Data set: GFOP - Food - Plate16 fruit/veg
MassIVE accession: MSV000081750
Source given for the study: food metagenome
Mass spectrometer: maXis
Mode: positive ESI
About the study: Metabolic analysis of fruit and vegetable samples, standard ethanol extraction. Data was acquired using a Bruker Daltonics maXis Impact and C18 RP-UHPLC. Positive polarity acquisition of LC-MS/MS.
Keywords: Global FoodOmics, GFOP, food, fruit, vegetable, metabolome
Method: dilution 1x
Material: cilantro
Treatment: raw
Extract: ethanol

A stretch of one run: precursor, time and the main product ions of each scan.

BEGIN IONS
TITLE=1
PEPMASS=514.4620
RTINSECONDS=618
400.394 11
401.393 1
512.447 3
514.463 100
END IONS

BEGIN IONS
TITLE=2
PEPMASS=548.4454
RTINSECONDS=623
190.904 1
400.392 2
401.398 2
545.397 2
546.483 2
548.447 100
END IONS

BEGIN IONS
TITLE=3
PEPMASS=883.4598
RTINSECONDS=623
305.979 2
335.256 2
605.180 2
605.235 10
606.238 5
607.230 2
747.519 2
883.462 100
END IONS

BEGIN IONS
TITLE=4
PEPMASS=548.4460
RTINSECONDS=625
133.974 1
400.393 5
546.490 3
548.446 100
END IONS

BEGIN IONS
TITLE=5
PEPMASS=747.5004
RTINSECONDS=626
121.101 4
148.998 5
184.073 4
311.256 4
335.260 8
491.255 8
492.267 5
497.314 5
599.500 3
747.500 100
END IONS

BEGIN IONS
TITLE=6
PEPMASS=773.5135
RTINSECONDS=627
124.999 2
184.074 51
277.187 3
307.226 2
491.261 12
492.265 3
495.293 2
523.329 4
770.493 4
773.517 100
END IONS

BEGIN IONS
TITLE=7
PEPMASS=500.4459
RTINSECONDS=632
400.394 8
401.394 2
414.407 1
497.584 2
500.448 100
END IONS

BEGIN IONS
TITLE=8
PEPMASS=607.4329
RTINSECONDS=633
273.181 2
284.296 2
301.215 2
307.226 5
329.210 4
335.257 6
336.260 2
357.233 2
605.425 2
607.433 100
END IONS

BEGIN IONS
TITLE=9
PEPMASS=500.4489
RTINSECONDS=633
400.394 7
401.396 2
500.447 100
END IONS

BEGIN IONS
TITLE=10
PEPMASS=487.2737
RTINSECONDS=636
167.006 42
183.036 45
188.969 43
189.005 74
199.024 46
218.978 47
313.276 100
337.171 80
337.279 44
339.161 51
END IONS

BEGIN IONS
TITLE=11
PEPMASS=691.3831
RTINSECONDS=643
190.902 15
547.471 15
631.360 6
632.373 5
633.302 7
691.385 100
END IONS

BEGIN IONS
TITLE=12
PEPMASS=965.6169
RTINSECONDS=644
335.260 2
336.263 1
341.307 2
342.310 3
602.520 2
681.343 3
682.354 1
687.389 3
688.390 1
965.616 100
END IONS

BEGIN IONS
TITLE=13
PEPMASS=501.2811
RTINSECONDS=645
184.986 36
188.969 48
189.002 70
191.002 41
199.029 46
203.021 52
225.045 56
341.311 100
400.392 78
402.407 66
END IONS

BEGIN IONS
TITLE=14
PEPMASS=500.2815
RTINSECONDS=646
150.950 80
173.031 98
199.004 100
201.004 83
211.021 86
END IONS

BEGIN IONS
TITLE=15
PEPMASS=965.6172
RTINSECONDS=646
335.256 3
336.269 2
341.307 3
342.313 2
602.512 2
681.349 5
682.343 2
687.395 1
965.617 100
END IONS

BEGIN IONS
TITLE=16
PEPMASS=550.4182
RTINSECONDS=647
119.085 3
131.087 3
143.085 2
145.103 4
157.102 3
173.130 4
400.395 5
458.355 2
504.482 2
548.446 100
END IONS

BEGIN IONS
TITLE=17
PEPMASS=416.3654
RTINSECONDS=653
150.066 25
151.075 100
152.080 12
165.093 5
177.091 4
191.105 16
414.409 5
416.360 18
END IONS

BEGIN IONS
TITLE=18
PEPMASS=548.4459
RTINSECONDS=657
400.396 4
504.487 2
546.441 2
546.489 3
548.447 100
END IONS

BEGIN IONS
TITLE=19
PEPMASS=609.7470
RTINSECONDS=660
282.281 4
389.255 5
409.271 3
438.281 3
447.288 7
606.500 5
607.420 5
609.747 100
END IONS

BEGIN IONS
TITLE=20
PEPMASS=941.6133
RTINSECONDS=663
313.273 7
573.491 4
599.507 6
667.191 6
758.463 5
941.615 100
END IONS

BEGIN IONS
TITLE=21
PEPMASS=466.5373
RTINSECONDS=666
464.306 6
466.535 100
END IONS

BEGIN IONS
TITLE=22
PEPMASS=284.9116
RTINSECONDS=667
115.964 27
135.043 46
201.054 100
210.883 34
228.895 62
230.890 24
233.900 44
238.877 33
251.909 29
256.887 21
END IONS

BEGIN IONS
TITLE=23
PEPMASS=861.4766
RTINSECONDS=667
474.152 2
490.138 3
583.249 7
584.254 3
605.242 4
606.234 2
826.411 4
844.430 3
859.458 4
861.475 100
END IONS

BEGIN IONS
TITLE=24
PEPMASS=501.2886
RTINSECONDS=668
400.392 100
END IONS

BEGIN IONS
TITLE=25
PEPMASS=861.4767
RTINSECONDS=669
429.373 1
430.384 1
583.252 10
584.252 2
585.255 1
605.233 5
826.406 1
827.412 1
859.450 1
861.475 100
END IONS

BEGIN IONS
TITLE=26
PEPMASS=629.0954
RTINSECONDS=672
145.099 3
331.213 3
380.248 3
429.280 4
438.280 5
467.313 3
563.378 3
621.412 4
629.094 100
END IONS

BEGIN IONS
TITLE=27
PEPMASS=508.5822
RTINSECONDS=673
144.080 3
253.263 3
254.247 14
255.254 4
271.271 4
282.280 15
283.288 3
299.308 3
324.326 3
508.582 100
END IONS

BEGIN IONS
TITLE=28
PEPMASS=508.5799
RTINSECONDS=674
254.247 7
281.295 3
282.281 6
324.326 4
492.557 5
506.561 3
508.581 100
END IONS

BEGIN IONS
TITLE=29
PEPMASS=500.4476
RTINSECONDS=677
500.379 4
500.447 100
END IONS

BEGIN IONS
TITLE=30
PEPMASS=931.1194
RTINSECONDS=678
87.045 4
417.249 5
475.291 4
762.504 6
765.512 4
861.476 34
862.477 12
863.478 7
881.581 4
931.120 100
END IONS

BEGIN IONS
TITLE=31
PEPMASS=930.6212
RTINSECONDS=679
200.123 5
649.421 5
707.447 4
762.499 10
765.492 4
861.477 29
862.477 12
863.497 5
928.139 7
930.619 100
END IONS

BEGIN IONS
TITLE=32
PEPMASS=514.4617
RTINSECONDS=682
400.394 4
401.394 1
402.414 1
414.411 2
428.426 1
429.429 1
514.462 100
END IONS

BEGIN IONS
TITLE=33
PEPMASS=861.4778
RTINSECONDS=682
323.200 1
583.253 9
584.256 2
585.256 1
605.236 4
606.240 1
607.242 1
861.474 100
END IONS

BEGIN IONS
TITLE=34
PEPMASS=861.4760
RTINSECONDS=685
270.987 1
301.213 1
583.255 8
584.259 2
585.250 1
605.238 3
606.247 1
859.462 1
861.477 100
END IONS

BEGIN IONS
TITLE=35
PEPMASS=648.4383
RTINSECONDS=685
331.208 3
389.249 7
409.777 4
447.296 4
496.339 3
505.346 3
563.376 4
648.438 100
END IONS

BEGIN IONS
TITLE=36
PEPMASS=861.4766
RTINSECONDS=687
270.983 1
288.997 1
323.196 1
329.028 1
583.253 9
584.255 2
585.258 1
605.233 5
606.239 1
861.477 100
END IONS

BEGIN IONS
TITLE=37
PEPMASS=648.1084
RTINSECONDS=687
175.142 2
389.250 3
409.263 4
438.288 4
447.290 4
467.306 4
505.330 4
563.376 3
632.427 3
648.104 100
END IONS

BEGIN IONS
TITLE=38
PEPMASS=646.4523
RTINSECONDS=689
389.251 100
409.269 87
438.288 69
447.295 96
467.306 99
496.331 68
505.336 93
525.846 54
621.418 80
632.422 58
END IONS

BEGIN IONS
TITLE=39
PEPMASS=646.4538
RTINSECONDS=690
157.102 80
389.248 77
409.282 61
438.291 76
447.296 64
467.305 100
496.331 66
505.340 70
510.324 70
621.415 96
END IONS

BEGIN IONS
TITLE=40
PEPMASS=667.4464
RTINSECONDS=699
80.948 7
117.089 4
394.245 4
447.287 6
525.345 4
533.325 4
613.474 8
651.438 6
651.767 5
667.449 100
END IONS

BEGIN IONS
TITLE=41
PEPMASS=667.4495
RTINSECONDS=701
87.045 3
389.249 3
394.242 2
438.287 5
467.307 3
475.293 3
510.328 2
651.438 3
652.109 2
667.448 100
END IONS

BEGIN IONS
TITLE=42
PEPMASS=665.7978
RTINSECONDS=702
417.246 62
438.287 76
447.289 100
475.288 58
481.304 74
505.335 93
591.373 57
621.419 78
649.422 67
651.772 61
END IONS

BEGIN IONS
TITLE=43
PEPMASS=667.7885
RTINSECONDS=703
380.241 3
389.252 3
409.266 4
438.290 4
447.292 3
467.308 2
510.326 2
621.416 3
651.770 4
667.786 100
END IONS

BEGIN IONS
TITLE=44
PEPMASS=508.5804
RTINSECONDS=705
507.335 3
508.583 100
END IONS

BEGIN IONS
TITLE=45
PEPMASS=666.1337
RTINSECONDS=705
117.094 57
175.132 54
409.277 58
438.287 83
447.291 97
467.307 63
496.334 100
505.335 76
612.419 57
651.776 87
END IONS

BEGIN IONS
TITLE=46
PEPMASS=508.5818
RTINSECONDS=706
270.321 3
508.582 100
END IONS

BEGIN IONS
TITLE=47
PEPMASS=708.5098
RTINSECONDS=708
439.203 8
495.266 61
496.268 21
551.329 91
552.333 34
607.390 100
608.391 44
663.453 94
664.454 42
665.460 15
END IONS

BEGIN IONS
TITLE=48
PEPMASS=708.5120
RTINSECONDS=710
439.204 12
495.266 65
496.270 26
551.329 90
552.331 33
607.391 100
608.394 46
663.454 92
664.456 43
665.458 9
END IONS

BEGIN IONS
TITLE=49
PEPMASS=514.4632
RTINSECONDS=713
400.391 1
401.397 1
414.404 2
511.577 1
514.462 100
END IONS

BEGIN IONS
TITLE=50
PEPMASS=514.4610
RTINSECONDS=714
400.394 3
401.401 1
414.407 5
511.564 3
514.463 100
END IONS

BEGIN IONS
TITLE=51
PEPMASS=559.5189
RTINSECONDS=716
414.411 1
559.516 100
END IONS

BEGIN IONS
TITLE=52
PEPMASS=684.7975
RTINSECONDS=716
394.240 35
394.750 60
423.265 100
452.785 40
475.286 57
481.316 37
510.340 45
591.366 39
670.783 83
671.122 85
END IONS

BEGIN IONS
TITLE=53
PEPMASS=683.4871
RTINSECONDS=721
389.251 5
439.379 4
447.296 7
467.309 4
467.818 4
505.334 5
615.498 100
616.438 5
616.498 36
617.502 5
END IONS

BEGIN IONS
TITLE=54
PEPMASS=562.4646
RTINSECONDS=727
414.410 3
415.413 3
518.500 2
559.517 30
560.451 3
560.518 16
562.463 100
END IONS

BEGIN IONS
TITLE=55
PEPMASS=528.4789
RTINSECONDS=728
414.412 4
415.414 2
525.607 5
528.477 100
END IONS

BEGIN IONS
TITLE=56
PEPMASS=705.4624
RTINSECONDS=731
481.311 6
533.325 7
539.864 5
591.386 4
687.128 4
690.448 4
690.799 4
705.467 100
END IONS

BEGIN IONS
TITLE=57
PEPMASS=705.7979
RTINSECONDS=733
452.286 5
452.784 6
481.315 13
510.326 7
510.830 6
568.373 6
649.413 7
705.799 100
END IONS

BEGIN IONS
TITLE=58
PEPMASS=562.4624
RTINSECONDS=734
131.048 2
414.411 4
559.520 22
560.513 17
562.461 100
END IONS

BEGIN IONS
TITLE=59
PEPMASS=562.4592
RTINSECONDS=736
414.406 4
559.382 2
559.516 15
560.513 8
562.462 100
END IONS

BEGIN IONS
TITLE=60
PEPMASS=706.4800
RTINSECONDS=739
380.239 4
389.253 4
409.773 5
438.289 7
505.341 5
563.374 4
621.404 5
703.579 9
704.594 5
706.482 100
END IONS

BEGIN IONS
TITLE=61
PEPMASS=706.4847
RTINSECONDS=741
175.136 5
215.144 5
438.286 5
496.832 5
703.580 16
704.585 7
706.481 100
END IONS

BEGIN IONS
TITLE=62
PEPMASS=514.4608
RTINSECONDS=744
414.409 5
512.503 1
514.462 100
END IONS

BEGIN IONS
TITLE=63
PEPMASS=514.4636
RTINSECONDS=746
400.399 3
414.410 2
428.418 2
514.461 100
END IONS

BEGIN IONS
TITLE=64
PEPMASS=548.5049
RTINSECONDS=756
504.477 100
505.480 32
545.502 6
548.505 54
END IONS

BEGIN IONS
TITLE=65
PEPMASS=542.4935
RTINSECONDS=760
428.438 5
542.492 100
END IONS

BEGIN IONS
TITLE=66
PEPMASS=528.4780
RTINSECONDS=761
414.409 3
415.416 2
428.424 3
429.427 1
525.604 3
526.608 1
528.477 100
END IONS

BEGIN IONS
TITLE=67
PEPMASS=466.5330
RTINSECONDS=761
240.234 18
241.234 3
436.492 3
464.484 100
466.534 64
END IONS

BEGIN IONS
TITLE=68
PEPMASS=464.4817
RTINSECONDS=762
226.214 3
240.232 11
296.295 2
464.483 100
END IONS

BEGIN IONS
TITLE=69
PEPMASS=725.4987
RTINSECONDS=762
148.995 15
389.251 11
575.498 9
685.425 11
725.493 100
END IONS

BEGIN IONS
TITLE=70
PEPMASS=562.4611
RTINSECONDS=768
414.414 4
415.413 4
559.519 10
560.507 12
562.463 100
END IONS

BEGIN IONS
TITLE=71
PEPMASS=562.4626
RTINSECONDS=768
415.415 3
518.494 3
559.518 10
560.509 5
562.462 100
END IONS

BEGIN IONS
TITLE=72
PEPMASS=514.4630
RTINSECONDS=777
414.401 4
512.492 5
514.462 100
END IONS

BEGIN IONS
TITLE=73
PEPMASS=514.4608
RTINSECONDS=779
428.427 4
514.462 100
END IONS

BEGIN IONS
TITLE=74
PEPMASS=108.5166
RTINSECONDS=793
57.937 90
97.008 96
99.949 61
101.947 61
106.014 100
END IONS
